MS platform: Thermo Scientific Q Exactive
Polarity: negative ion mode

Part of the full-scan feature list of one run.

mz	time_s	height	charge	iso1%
317.248	144	2.9e5	-	-
569.278	144	2.3e5	-	-
280.086	144	2.2e5	-	-
561.488	145	8.0e5	-	-
189.165	145	6.8e5	-	-
286.272	145	5.9e5	-	-
284.417	145	5.8e5	-	-
335.653	145	2.7e5	-	-
239.108	145	1.9e5	-	-
557.456	145	5.1e5	1	54
290.119	145	4.9e5	-	-
562.491	145	4.7e5	-	-
487.342	145	3.1e5	-	-
404.150	145	2.9e5	-	-
163.040	145	2.6e5	-	-
339.253	145	2.2e5	-	-
275.045	145	1.9e5	-	-
348.678	145	7.8e5	2	23
281.101	145	5.6e5	-	-
303.067	145	5.2e5	-	-
370.154	145	5.0e5	-	-
309.171	145	3.0e5	-	-
263.201	145	2.9e5	-	-
265.217	145	2.9e5	-	-
393.240	145	2.8e5	-	-
582.459	145	2.5e5	-	-
331.190	145	2.2e5	-	-
135.118	145	1.9e5	-	-
417.266	145	1.7e5	-	-
525.487	146	1.8e5	-	-
275.131	146	1.4e5	-	-
255.630	146	7.7e5	-	-
275.201	146	7.4e5	-	-
375.220	146	5.5e5	-	-
451.150	146	5.5e5	-	-
256.102	146	4.1e5	-	-
393.267	146	2.4e5	-	-
247.170	146	2.3e5	-	-
366.210	146	2.3e5	-	-
399.089	146	2.0e5	-	-
681.259	146	1.9e5	-	-
509.456	146	1.6e5	-	-
533.456	146	1.5e5	-	-
384.311	146	1.4e5	-	-
251.201	146	7.9e5	1	27
578.245	146	6.0e5	-	-
280.138	146	4.7e5	-	-
281.093	146	3.3e5	-	-
511.272	146	3.2e5	-	-
239.201	146	2.9e5	-	-
249.150	146	2.0e5	-	-
453.230	146	1.6e5	-	-
353.306	146	1.4e5	-	-
491.409	146	1.3e5	-	-
283.411	147	8.2e5	-	-
485.326	147	2.7e5	1	32
375.256	147	2.1e5	-	-
303.607	147	2.0e5	-	-
366.969	147	1.9e5	-	-
149.024	147	1.9e5	-	-
281.141	147	1.6e5	-	-
145.040	147	1.6e5	-	-
302.617	147	2.4e5	-	-
256.132	147	2.1e5	-	-
451.378	147	2.0e5	-	-
623.303	147	1.4e5	-	-
367.042	147	1.2e5	-	-
196.142	148	9.0e5	-	-
242.220	148	6.8e5	-	-
357.149	148	5.7e5	1	36
237.185	148	5.5e5	-	-
225.186	148	4.8e5	-	-
545.314	148	3.8e5	-	-
367.165	148	2.7e5	-	-
595.272	148	2.3e5	-	-
479.410	148	1.9e5	-	-
349.668	148	1.7e5	-	-
220.146	148	1.7e5	-	-
243.196	148	1.3e5	-	-
130.059	148	1.3e5	-	-
251.980	148	1.2e5	-	-
357.174	148	1.2e5	-	-
501.215	148	2.4e5	-	-
239.165	148	2.3e5	-	-
552.299	148	1.7e5	-	-
239.129	148	1.5e5	-	-
165.128	148	1.5e5	-	-
295.134	148	1.3e5	-	-
309.127	148	1.2e5	-	-
283.036	148	1.2e5	-	-
316.135	148	1.1e5	-	-
291.124	148	5.3e5	1	26
207.139	148	2.4e5	-	-
313.238	148	1.9e5	-	-
579.248	148	1.9e5	-	-
258.153	148	1.7e5	-	-
313.072	148	1.5e5	-	-
281.611	148	1.4e5	-	-
291.614	148	1.2e5	-	-
221.154	148	7.5e5	-	-
356.172	148	5.8e5	-	-
236.105	148	5.1e5	1	19
344.231	148	3.4e5	-	-
399.184	148	2.5e5	-	-
374.139	148	1.8e5	-	-
359.180	148	1.7e5	-	-
205.123	148	1.4e5	-	-
247.082	148	1.1e5	-	-
83.025	149	7.2e5	-	-
299.075	149	4.5e5	2	38
251.012	149	2.1e5	-	-
473.257	149	1.8e5	-	-
452.154	149	1.6e5	-	-
527.267	149	1.3e5	-	-
194.126	149	3.9e5	-	-
187.134	149	1.4e5	-	-
283.128	149	1.3e5	-	-
149.133	149	8.0e5	1	16
347.258	149	1.5e5	-	-
154.947	149	1.4e5	-	-
209.154	149	1.2e5	-	-
334.161	150	3.6e5	-	-
258.991	150	2.4e5	-	-
154.014	150	1.8e5	-	-
211.170	150	1.4e5	-	-
401.200	150	7.2e5	-	-
244.137	150	6.5e5	1	18
298.246	150	3.7e5	-	-
356.676	150	1.7e5	-	-
323.621	150	1.3e5	-	-
629.169	150	1.3e5	-	-
271.128	150	1.2e5	-	-
359.222	150	1.2e5	-	-
207.086	150	1.2e5	-	-
357.101	151	6.9e5	1	19
283.987	151	2.4e5	-	-
273.091	151	2.3e5	-	-
164.035	151	1.7e5	-	-
321.243	151	1.4e5	-	-
343.085	151	1.1e5	-	-
315.196	151	7.8e5	1	20
417.195	151	4.0e5	1	29
314.582	151	2.8e5	-	-
402.203	151	1.7e5	-	-
209.097	151	1.3e5	-	-
415.179	151	1.2e5	-	-
240.106	151	2.5e5	1	20
276.029	151	2.2e5	-	-
271.207	151	1.7e5	-	-
334.663	151	1.6e5	-	-
327.154	152	7.3e5	2	37
387.238	152	4.5e5	1	22
197.154	152	4.0e5	1	16
134.894	152	1.7e5	-	-
181.123	152	1.6e5	-	-
281.176	152	1.1e5	-	-
314.081	152	9.1e5	-	-
317.212	152	4.4e5	-	-
532.302	152	2.9e5	-	-
307.073	152	1.6e5	-	-
319.227	152	4.7e5	-	-
799.008	152	3.7e5	-	-
293.212	152	2.4e5	-	-
340.161	152	2.2e5	2	44
313.181	152	1.8e5	-	-
326.147	152	1.6e5	-	-
173.118	152	1.4e5	-	-
295.773	152	1.2e5	-	-
183.139	153	1.5e5	-	-
415.321	153	1.9e5	-	-
415.142	153	1.4e5	-	-
594.240	153	9.6e5	1	30
299.259	153	8.9e5	1	20
363.165	153	3.5e5	2	42
350.175	153	1.7e5	2	47
257.175	153	1.6e5	-	-
801.982	153	1.4e5	-	-
508.304	153	1.3e5	-	-
263.130	154	7.6e5	-	-
255.197	154	2.8e5	-	-
314.127	154	1.6e5	-	-
274.099	154	2.9e5	-	-
797.970	154	1.4e5	-	-
169.123	154	3.7e5	-	-
329.086	154	3.6e5	2	38
549.103	154	1.2e5	-	-
274.048	155	4.5e5	2	30
263.632	155	2.5e5	-	-
256.191	155	1.4e5	-	-
264.138	155	3.2e5	2	40
462.757	155	1.4e5	-	-
441.337	155	1.3e5	-	-
180.842	156	2.6e5	-	-
372.159	156	1.5e5	-	-
473.326	156	1.4e5	-	-
295.228	156	7.2e5	1	22
923.503	156	5.9e5	1	49
361.238	156	1.4e5	-	-
615.447	156	1.3e5	-	-
448.241	156	1.2e5	-	-
179.038	157	9.4e5	-	-
347.116	157	8.6e5	2	45
138.019	157	7.8e5	-	-
695.239	157	5.8e5	1	37
142.917	157	3.1e5	-	-
222.091	157	2.6e5	-	-
542.242	157	2.3e5	1	30
282.096	157	2.1e5	-	-
518.288	157	1.9e5	-	-
167.107	157	1.8e5	-	-
234.109	157	1.7e5	-	-
357.165	157	1.6e5	2	49
216.106	157	1.4e5	-	-
450.926	157	1.2e5	-	-
343.149	157	8.6e5	2	38
253.144	157	4.5e5	1	18
140.919	157	2.9e5	-	-
209.154	157	2.3e5	-	-
364.172	157	1.8e5	2	39
331.191	157	1.7e5	-	-
309.243	157	1.6e5	-	-
241.181	157	1.6e5	-	-
259.075	158	2.2e5	-	-
271.228	158	9.2e5	-	-
531.272	158	9.1e5	1	31
149.009	158	5.7e5	-	-
166.040	158	3.9e5	-	-
429.337	158	3.3e5	1	38
443.247	158	3.3e5	1	32
250.145	158	2.5e5	-	-
469.226	158	2.2e5	-	-
222.023	158	1.6e5	-	-
402.020	158	1.5e5	-	-
263.165	158	1.4e5	-	-
627.520	158	1.4e5	-	-
533.288	159	1.7e5	-	-
365.117	159	1.5e5	-	-
745.283	159	1.5e5	-	-
323.144	159	1.4e5	-	-
283.079	159	4.3e5	1	24
335.222	159	2.4e5	-	-
356.157	159	2.2e5	2	43
327.174	159	1.5e5	-	-
159.029	159	9.5e5	-	-
509.288	159	7.7e5	-	-
529.256	159	6.2e5	1	31
219.175	159	2.9e5	-	-
272.231	159	1.6e5	-	-
655.551	159	1.5e5	1	45
265.181	160	3.2e5	-	-
396.087	160	2.5e5	-	-
342.141	160	1.3e5	-	-
304.614	160	1.3e5	-	-
289.101	160	5.5e5	1	24
88.004	160	1.5e5	-	-
349.167	160	2.6e5	-	-
227.165	160	1.9e5	-	-
389.091	160	1.7e5	-	-
510.252	161	6.9e5	1	26
389.175	161	2.3e5	-	-
223.076	161	1.8e5	-	-
560.335	161	1.4e5	-	-
329.154	161	5.2e5	1	28
403.191	161	2.2e5	1	36
473.042	161	1.5e5	-	-
283.191	161	1.3e5	-	-
510.289	161	6.8e5	-	-
361.180	161	2.5e5	-	-
351.164	161	2.3e5	-	-
415.015	161	2.3e5	-	-
242.176	161	2.0e5	-	-
396.348	161	1.3e5	-	-
200.075	161	1.3e5	-	-
314.078	162	7.7e5	-	-
163.076	162	4.7e5	-	-
311.222	162	3.8e5	-	-
260.082	162	3.5e5	-	-
270.111	162	3.0e5	-	-
178.844	162	2.8e5	-	-
119.050	162	2.3e5	-	-
345.185	162	1.8e5	-	-
494.257	162	1.5e5	-	-
267.072	162	1.5e5	-	-
438.244	162	1.3e5	-	-
367.212	162	1.2e5	-	-
433.227	162	5.9e5	1	19
91.022	162	5.7e5	-	-
315.075	162	5.2e5	1	18
141.092	162	2.6e5	-	-
145.087	162	2.0e5	-	-
261.612	162	1.7e5	-	-
445.353	162	8.8e5	1	27
221.154	162	4.9e5	1	20
515.431	162	4.5e5	1	37
357.149	162	4.3e5	1	31
167.144	162	1.6e5	-	-
362.184	162	1.3e5	-	-
156.001	162	1.3e5	-	-
360.168	162	1.1e5	-	-
437.240	163	5.0e5	-	-
237.092	163	4.8e5	-	-
641.572	163	4.5e5	1	54
229.044	163	1.5e5	-	-
122.033	163	1.2e5	-	-
306.127	163	1.2e5	-	-
560.398	163	1.2e5	-	-
453.228	163	1.2e5	-	-
278.606	163	1.2e5	-	-
300.986	163	3.9e5	-	-
144.111	163	3.7e5	-	-
418.058	163	2.7e5	-	-
467.242	163	2.1e5	-	-
513.416	163	1.9e5	-	-
413.018	163	1.8e5	-	-
639.555	163	1.3e5	-	-
343.133	163	1.2e5	-	-
637.540	163	1.2e5	-	-
371.065	163	4.6e5	-	-
359.165	163	4.3e5	-	-
501.416	163	3.9e5	1	39
337.167	163	3.8e5	2	56
463.116	163	3.0e5	-	-
462.294	163	3.0e5	-	-
400.306	163	2.6e5	-	-
461.118	163	2.5e5	-	-
178.014	163	2.5e5	-	-
497.276	163	2.1e5	-	-
421.298	163	1.9e5	-	-
611.246	163	1.6e5	-	-
431.338	163	1.5e5	-	-
359.047	163	1.5e5	-	-
406.210	163	1.5e5	-	-
125.097	163	1.2e5	-	-
224.027	164	5.5e5	-	-
213.149	164	5.3e5	-	-
511.305	164	5.1e5	-	-
301.165	164	3.9e5	-	-
149.060	164	2.8e5	-	-
418.044	164	2.2e5	-	-
305.119	164	2.1e5	-	-
621.400	164	1.9e5	-	-
121.014	164	1.7e5	-	-
102.027	164	1.7e5	-	-
157.087	164	1.3e5	-	-
185.118	164	1.2e5	-	-
456.168	164	5.1e5	1	27
96.960	164	3.4e5	-	-
477.112	164	2.9e5	-	-
279.160	164	2.9e5	-	-
345.148	164	2.4e5	-	-
269.933	164	2.1e5	-	-
190.014	164	1.9e5	-	-
212.137	164	1.8e5	-	-
250.993	164	1.8e5	-	-
455.174	164	1.4e5	-	-
156.963	164	1.3e5	-	-
363.146	164	1.3e5	-	-
283.155	164	1.2e5	-	-
122.037	164	1.2e5	-	-
314.975	164	5.4e5	-	-
361.187	164	4.5e5	-	-
255.100	164	3.8e5	-	-
514.263	164	2.8e5	-	-
208.043	164	2.7e5	-	-
453.176	164	2.5e5	-	-
561.309	164	1.7e5	-	-
357.102	164	1.6e5	-	-
479.373	164	1.6e5	-	-
241.144	164	1.6e5	-	-
321.171	164	1.3e5	-	-
417.042	164	9.4e5	-	-
357.301	164	8.5e5	-	-
397.185	164	7.1e5	-	-
405.207	164	3.8e5	-	-
556.331	164	3.5e5	-	-
135.971	164	3.4e5	-	-
107.050	164	3.1e5	-	-
172.957	164	2.7e5	-	-
243.992	164	2.6e5	-	-
697.284	164	2.5e5	-	-
122.975	164	2.4e5	-	-
294.985	164	2.0e5	-	-
299.026	164	1.9e5	-	-
339.199	164	1.9e5	-	-
415.306	165	8.3e5	1	31
496.272	165	6.3e5	-	-
329.096	165	5.7e5	2	47
454.171	165	5.6e5	-	-
473.383	165	5.5e5	-	-
349.086	165	5.5e5	-	-
250.019	165	4.2e5	-	-
483.168	165	3.4e5	-	-
283.417	165	3.1e5	-	-
323.107	165	2.9e5	-	-
479.110	165	2.8e5	-	-
688.580	165	2.5e5	-	-
376.251	165	2.4e5	-	-
459.332	165	2.1e5	-	-
268.080	165	1.6e5	-	-
309.173	165	1.6e5	-	-
